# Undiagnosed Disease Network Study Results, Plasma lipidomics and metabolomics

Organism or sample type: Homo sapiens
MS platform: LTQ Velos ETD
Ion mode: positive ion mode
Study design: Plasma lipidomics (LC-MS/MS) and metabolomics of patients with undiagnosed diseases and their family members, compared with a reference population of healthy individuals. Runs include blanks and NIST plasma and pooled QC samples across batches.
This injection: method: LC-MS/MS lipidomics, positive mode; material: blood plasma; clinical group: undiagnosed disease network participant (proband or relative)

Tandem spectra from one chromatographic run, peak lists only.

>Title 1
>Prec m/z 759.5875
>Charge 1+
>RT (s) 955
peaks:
184.0232 553
185.1458 96
281.2039 91
465.1993 108
492.3397 114
502.0138 231
502.9993 150
524.1483 144
572.5190 121
573.5527 112
574.5991 287
671.3809 93
697.4504 134
699.3858 335
700.3365 992
701.3951 999
729.3656 265
730.2879 183
740.3557 104
741.4910 434
742.3884 605
759.5796 816
END

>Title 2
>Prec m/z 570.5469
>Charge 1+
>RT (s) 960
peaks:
121.0335 41
123.0791 42
134.9869 107
137.1012 46
148.9885 56
153.0991 43
158.0483 36
163.0928 37
207.1506 49
225.0668 505
254.1848 258
271.2099 98
272.1786 999
328.2596 165
371.1309 72
496.4408 114
512.3268 31
514.4454 32
552.3159 30
553.3917 84
END

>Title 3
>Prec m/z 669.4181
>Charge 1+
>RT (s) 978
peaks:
285.1058 65
312.3065 44
373.0299 63
395.2148 57
481.3488 61
539.3271 48
544.4276 129
545.4447 159
551.1684 44
581.2836 54
584.4774 48
592.0487 56
593.3749 115
606.5623 43
609.5278 62
611.2730 999
613.2091 75
634.0234 85
636.7656 94
651.4777 349
652.4751 107
658.3894 52
END

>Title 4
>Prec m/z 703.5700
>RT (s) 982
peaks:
184.0082 999
185.0096 290
185.9871 99
684.5464 54
685.6039 110
END

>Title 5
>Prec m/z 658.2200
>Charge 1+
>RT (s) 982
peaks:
163.0606 70
237.0795 999
238.0802 303
239.0763 414
311.0985 48
313.0956 44
END

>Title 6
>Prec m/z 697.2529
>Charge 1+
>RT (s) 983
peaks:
146.9819 125
208.0038 43
250.2527 115
262.2530 851
263.2564 194
280.2632 82
309.2807 59
394.7922 31
514.4594 999
516.4784 83
517.4849 43
638.4523 428
END

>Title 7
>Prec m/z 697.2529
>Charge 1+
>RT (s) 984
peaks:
262.1476 37
263.1685 30
504.4574 40
505.5391 31
514.4825 60
516.3936 502
517.4249 334
518.4874 48
534.4030 255
535.4284 154
637.7838 88
638.4089 999
639.5115 31
678.5579 108
679.4088 126
680.4419 75
END

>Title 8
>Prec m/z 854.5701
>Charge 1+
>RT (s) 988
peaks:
183.9540 999
550.2664 33
568.3173 38
760.4771 156
794.4844 87
795.4547 34
796.5297 67
836.4197 61
837.4384 248
854.5603 96
END

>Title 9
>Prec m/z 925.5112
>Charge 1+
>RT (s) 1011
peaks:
136.9312 42
262.9629 58
280.9735 328
298.9840 142
323.2260 39
341.3055 464
343.1945 999
361.2737 75
399.2212 176
459.2189 167
477.2292 107
479.1875 178
495.2409 33
547.2344 54
567.2032 57
585.2144 39
621.2715 52
639.2825 102
641.2405 42
659.2513 80
781.4691 111
925.5125 411
END

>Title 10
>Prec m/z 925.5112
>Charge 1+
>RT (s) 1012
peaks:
281.0033 51
298.9793 86
341.2618 299
343.1698 999
361.2408 33
399.1979 238
459.2103 109
479.1628 487
533.2018 88
547.2455 94
567.1641 369
585.1661 409
603.4058 100
621.2054 300
639.2419 109
641.1942 225
659.2775 108
665.4537 160
683.4615 279
763.3837 92
781.4402 205
907.4492 180
END

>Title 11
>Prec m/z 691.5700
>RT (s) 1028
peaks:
184.0735 999
185.0771 278
186.0777 121
END

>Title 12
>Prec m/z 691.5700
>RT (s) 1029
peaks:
184.0185 999
185.0182 269
185.9962 108
672.5991 52
673.5399 124
END

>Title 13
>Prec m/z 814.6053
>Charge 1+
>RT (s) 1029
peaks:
91.0542 31
95.0854 60
146.9819 347
184.0736 339
341.3051 127
342.3086 153
343.3116 103
392.1355 34
504.2396 94
504.7472 41
513.2404 35
609.4866 166
628.5386 65
629.5422 280
631.4694 999
755.4612 139
796.5760 34
END

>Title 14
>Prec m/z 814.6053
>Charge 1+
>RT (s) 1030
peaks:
627.4338 119
628.4907 195
629.4445 999
631.4213 63
755.3436 388
756.4330 229
END

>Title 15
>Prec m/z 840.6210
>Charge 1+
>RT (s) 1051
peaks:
502.3325 42
653.6541 66
654.6158 33
655.5963 356
780.5984 57
781.5759 120
782.5244 999
END

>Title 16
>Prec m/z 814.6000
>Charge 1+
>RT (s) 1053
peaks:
502.2957 76
627.4988 106
628.4902 185
629.4988 999
673.5599 125
756.4843 368
END

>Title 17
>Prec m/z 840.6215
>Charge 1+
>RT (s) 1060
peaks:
184.0941 40
502.3473 49
584.3188 41
653.8003 42
654.7883 55
655.5709 229
657.4346 43
781.4250 115
782.5118 999
823.6156 31
END

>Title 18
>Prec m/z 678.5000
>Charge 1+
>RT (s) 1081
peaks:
95.0853 43
109.1010 41
133.0862 32
184.0736 40
209.1900 43
210.1936 32
535.4720 105
536.4759 139
537.4785 999
END

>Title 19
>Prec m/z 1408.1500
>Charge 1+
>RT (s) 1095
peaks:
686.5221 31
703.5682 992
704.5122 999
705.4674 213
717.4989 34
718.5122 38
885.9932 61
886.6936 548
887.5817 687
888.5288 195
END

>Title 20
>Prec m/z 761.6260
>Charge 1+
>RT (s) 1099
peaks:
183.9541 537
185.0413 85
462.8680 250
478.3217 211
502.3118 459
503.2767 89
526.4412 97
575.4857 110
578.4966 137
599.5571 304
604.1454 104
610.1366 347
620.8668 140
621.9695 379
633.9994 877
701.5485 96
702.5704 999
703.5545 298
732.7056 522
743.6129 451
744.5427 201
753.2526 103
END

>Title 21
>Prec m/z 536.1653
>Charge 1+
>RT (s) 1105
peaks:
147.0658 227
149.0450 360
221.0847 132
223.0638 86
281.0512 999
299.0620 441
326.9661 168
341.0180 151
344.9766 116
359.0288 68
415.0369 383
END

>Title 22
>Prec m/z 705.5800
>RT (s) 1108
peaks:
184.0735 999
185.0771 252
186.0778 103
END

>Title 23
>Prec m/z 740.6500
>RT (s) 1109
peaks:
183.9658 999
184.9641 254
185.9912 91
480.4182 36
520.4014 78
555.4572 83
599.3541 44
710.6506 951
711.5040 73
721.5856 31
722.5473 155
END

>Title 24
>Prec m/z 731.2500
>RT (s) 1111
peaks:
184.0357 999
185.0499 213
682.1855 213
712.5930 163
END

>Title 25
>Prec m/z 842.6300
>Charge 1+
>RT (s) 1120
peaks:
146.9817 379
184.0733 574
248.8902 54
265.0226 53
282.0425 108
313.2740 109
323.0809 56
338.2308 50
478.3303 320
526.3302 343
565.2406 65
576.2916 101
599.5043 354
600.6888 58
621.4850 999
622.4902 75
624.2971 186
745.4728 237
761.4327 120
804.5464 124
820.5140 357
END

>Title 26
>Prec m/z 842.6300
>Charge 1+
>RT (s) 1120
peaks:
783.5593 202
784.4777 793
804.4555 999
805.4682 246
END

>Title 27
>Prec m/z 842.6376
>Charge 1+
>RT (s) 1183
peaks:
184.0198 87
458.3716 58
462.4015 53
528.4074 46
656.6113 33
657.5984 305
659.4919 40
700.6820 56
701.4987 61
782.5795 51
783.4760 608
784.6097 999
790.5499 46
794.6678 31
810.4295 89
812.8660 41
824.8144 41
END

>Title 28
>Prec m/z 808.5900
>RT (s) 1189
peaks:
184.0333 973
520.3357 60
623.6530 30
624.5048 177
625.4639 69
747.6988 148
748.4967 999
749.4839 336
776.4306 36
END

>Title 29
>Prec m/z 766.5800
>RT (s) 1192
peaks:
184.0125 460
526.3012 53
625.4972 999
706.4641 101
707.4644 45
END

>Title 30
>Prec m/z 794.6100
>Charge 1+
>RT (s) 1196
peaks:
184.0107 986
611.4623 228
735.4133 999
736.3900 36
END

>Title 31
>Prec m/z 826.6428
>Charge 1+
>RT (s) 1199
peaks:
184.0740 178
462.3490 169
463.2299 69
464.2622 254
603.5261 146
643.5072 118
698.3762 67
725.5929 68
736.5244 86
750.5524 69
765.5542 73
766.8162 203
767.4662 999
768.5572 891
780.5258 115
791.5390 67
794.5696 230
795.4339 136
796.5303 74
806.6580 82
808.1387 139
808.8184 99
END

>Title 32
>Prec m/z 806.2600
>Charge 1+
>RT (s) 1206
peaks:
146.9818 56
163.0606 35
184.0734 343
237.0793 999
238.0799 268
239.0761 260
311.0987 50
623.5016 86
END

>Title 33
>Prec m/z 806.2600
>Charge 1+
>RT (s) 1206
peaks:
183.9837 45
237.0000 167
237.9979 57
239.0025 60
623.5142 61
746.4843 31
747.4303 315
757.0123 999
END

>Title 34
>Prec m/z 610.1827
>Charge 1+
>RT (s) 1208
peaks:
147.0658 96
149.0450 141
221.0846 384
239.0951 73
266.9993 216
281.0512 258
285.0097 204
299.0619 120
326.9660 45
344.9769 36
355.0703 999
400.9850 190
415.0370 109
418.9954 34
END

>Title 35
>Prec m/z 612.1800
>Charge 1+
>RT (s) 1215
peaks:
147.0659 117
149.0450 189
221.0846 406
222.0846 111
223.0811 142
239.0951 80
266.9993 164
267.9998 67
268.9962 109
281.0511 235
282.0518 100
283.0484 155
285.0098 169
286.0103 73
287.0071 105
299.0620 86
355.0704 668
356.0711 470
357.0681 999
401.9859 78
402.9835 193
417.0355 117
END

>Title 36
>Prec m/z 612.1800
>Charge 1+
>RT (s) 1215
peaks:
221.0526 62
281.0632 63
282.9923 39
355.0474 571
356.0949 411
357.0756 999
373.2007 64
579.0767 78
595.1465 36
END

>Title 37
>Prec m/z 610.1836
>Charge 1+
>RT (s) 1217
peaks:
147.0658 85
149.0451 141
221.0847 377
239.0951 65
266.9994 205
281.0513 264
285.0098 209
299.0621 118
326.9662 50
355.0704 999
400.9851 201
415.0370 105
418.9956 34
END

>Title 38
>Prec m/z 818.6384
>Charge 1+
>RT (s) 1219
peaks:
183.9688 247
478.5594 31
676.3031 88
677.4807 48
689.7479 60
690.5730 77
758.5098 78
759.4886 393
760.6150 999
END

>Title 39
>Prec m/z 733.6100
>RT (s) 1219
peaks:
184.0734 999
185.0770 262
186.0777 108
END

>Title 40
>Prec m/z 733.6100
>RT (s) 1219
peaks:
184.0140 999
185.0043 296
186.1327 124
715.4943 199
END

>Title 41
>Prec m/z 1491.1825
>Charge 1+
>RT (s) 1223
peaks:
731.5782 604
732.5710 508
745.5642 36
760.5162 938
761.5159 751
774.5773 100
775.5638 80
943.5938 999
944.5741 995
END

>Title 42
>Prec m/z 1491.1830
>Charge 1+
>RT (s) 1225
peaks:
731.5563 564
760.5519 859
774.5652 100
943.5963 999
END

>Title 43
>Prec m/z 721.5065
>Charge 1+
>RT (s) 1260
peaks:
184.0685 357
187.1032 238
203.0794 305
280.2641 951
281.2344 528
283.3155 378
345.1851 293
563.5746 358
578.5135 726
579.8770 465
580.5936 681
581.2919 235
591.8380 232
595.5215 657
596.4903 385
597.4806 491
606.4437 390
607.7463 507
661.5366 286
679.4164 268
703.5195 494
704.5475 999
END

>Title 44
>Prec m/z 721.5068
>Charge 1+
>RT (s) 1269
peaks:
184.0735 999
185.0773 205
186.0781 103
END

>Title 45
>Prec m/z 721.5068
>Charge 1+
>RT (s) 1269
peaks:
184.0352 999
185.0540 135
186.0281 66
479.3887 47
482.4498 40
506.4077 54
578.5364 34
597.5908 58
663.6451 43
703.6733 89
END

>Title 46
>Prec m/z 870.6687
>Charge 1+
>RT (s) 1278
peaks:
184.0734 999
506.3646 33
END

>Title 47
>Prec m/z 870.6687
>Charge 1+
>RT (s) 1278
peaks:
184.0301 54
810.6282 31
811.6038 136
812.5991 999
END

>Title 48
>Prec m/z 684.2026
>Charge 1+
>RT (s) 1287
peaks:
147.0659 137
149.0452 217
207.0328 134
221.0849 420
223.0640 54
225.0434 188
239.0953 89
266.9996 132
281.0515 190
285.0101 128
299.0623 84
324.9865 36
341.0185 999
355.0707 510
359.0290 449
400.9855 161
418.9966 30
429.0894 246
475.0039 56
END

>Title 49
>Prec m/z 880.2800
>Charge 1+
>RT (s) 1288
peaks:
163.0609 51
207.0690 31
223.0639 31
237.0794 999
238.0802 254
239.0761 217
311.0985 57
END

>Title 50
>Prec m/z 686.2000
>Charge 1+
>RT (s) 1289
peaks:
147.0659 254
149.0450 345
207.0327 193
221.0847 640
222.0850 155
223.0802 190
225.0437 254
281.0511 202
285.0098 155
341.0181 896
342.0185 575
343.0161 999
355.0705 544
356.0711 300
357.0682 526
359.0289 440
360.0295 246
361.0266 464
402.9831 199
429.0888 243
430.0904 162
431.0870 435
END

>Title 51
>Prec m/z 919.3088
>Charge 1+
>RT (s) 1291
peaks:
123.1344 41
146.9818 400
170.9913 53
184.0740 143
184.1818 45
254.8650 46
308.0035 71
309.9854 47
348.3244 44
416.2177 50
418.1360 51
490.3609 71
559.6338 58
629.5566 186
651.5332 999
669.2542 50
685.3893 44
735.4497 68
775.5244 495
834.5990 288
839.8027 46
855.9670 48
END

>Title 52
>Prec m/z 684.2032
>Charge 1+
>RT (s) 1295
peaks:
147.0657 132
149.0450 204
207.0326 132
221.0846 423
223.0636 59
225.0431 197
239.0948 82
266.9992 118
281.0511 178
285.0098 118
299.0618 79
324.9867 30
341.0179 999
355.0702 508
359.0285 443
400.9850 146
429.0887 249
475.0039 52
END

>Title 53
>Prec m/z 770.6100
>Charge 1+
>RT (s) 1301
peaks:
183.9755 423
502.2466 36
629.4789 999
710.4352 128
711.4381 45
END

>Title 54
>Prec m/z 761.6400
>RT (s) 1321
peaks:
184.0085 999
184.9800 337
186.0765 73
743.5099 227
END

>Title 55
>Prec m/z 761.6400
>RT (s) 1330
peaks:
184.0416 999
185.0312 228
186.0882 96
742.7467 33
743.6015 145
761.6292 67
END

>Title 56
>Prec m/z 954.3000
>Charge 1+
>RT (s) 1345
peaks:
163.0607 42
207.0688 36
223.0638 40
237.0793 999
238.0799 243
239.0761 194
311.0982 49
END

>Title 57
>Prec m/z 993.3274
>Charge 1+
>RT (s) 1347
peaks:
609.0822 107
711.4763 115
808.5989 236
810.5960 295
811.5304 380
813.5078 114
816.9512 267
830.8520 337
836.6577 137
863.6539 118
888.7437 240
904.3616 134
905.0931 999
917.9110 354
932.9945 386
933.6647 279
935.5226 281
957.0530 135
962.7900 114
974.7224 511
975.5786 438
976.7383 325
END

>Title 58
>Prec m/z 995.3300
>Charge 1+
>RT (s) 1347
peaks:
675.7648 239
812.5406 237
833.2628 548
836.5449 538
849.6766 334
905.9317 564
906.9188 812
910.6725 454
912.6226 394
913.4491 442
917.4589 302
921.2996 418
932.6783 239
934.7227 585
935.6674 999
937.4097 562
951.9185 314
960.1389 411
964.8545 321
973.2287 282
976.7440 474
978.0680 281
END

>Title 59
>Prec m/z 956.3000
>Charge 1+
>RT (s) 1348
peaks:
163.0607 50
207.0692 42
223.0648 33
237.0795 999
238.0803 409
239.0763 476
240.0773 83
311.0986 40
END

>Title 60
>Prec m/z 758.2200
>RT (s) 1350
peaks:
147.0660 188
149.0452 300
184.0737 901
207.0328 100
221.0850 406
225.0435 145
239.0954 77
266.9996 42
281.0516 999
285.0100 36
295.1036 61
299.0623 434
326.9664 62
341.0186 618
344.9770 45
355.0707 480
359.0291 279
400.9856 39
415.0374 572
429.0895 336
475.0044 68
503.1089 160
END

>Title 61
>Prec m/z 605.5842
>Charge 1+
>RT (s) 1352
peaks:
299.2553 861
300.2185 44
346.3119 768
569.7169 82
570.5424 999
588.4711 939
END

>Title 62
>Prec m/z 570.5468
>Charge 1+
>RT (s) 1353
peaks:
121.0670 47
123.0444 62
134.9998 112
137.0372 57
149.0339 64
151.1202 45
158.2064 35
163.0914 31
172.1257 34
207.0920 50
225.1207 540
253.2941 33
254.2130 256
271.2290 104
272.2303 999
283.1115 31
299.1828 444
327.3466 31
328.2579 166
496.4398 107
END

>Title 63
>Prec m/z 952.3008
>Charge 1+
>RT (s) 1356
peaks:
237.0565 242
311.0764 39
607.1212 55
681.1003 102
857.7269 51
902.5230 165
903.1828 999
934.8349 38
END
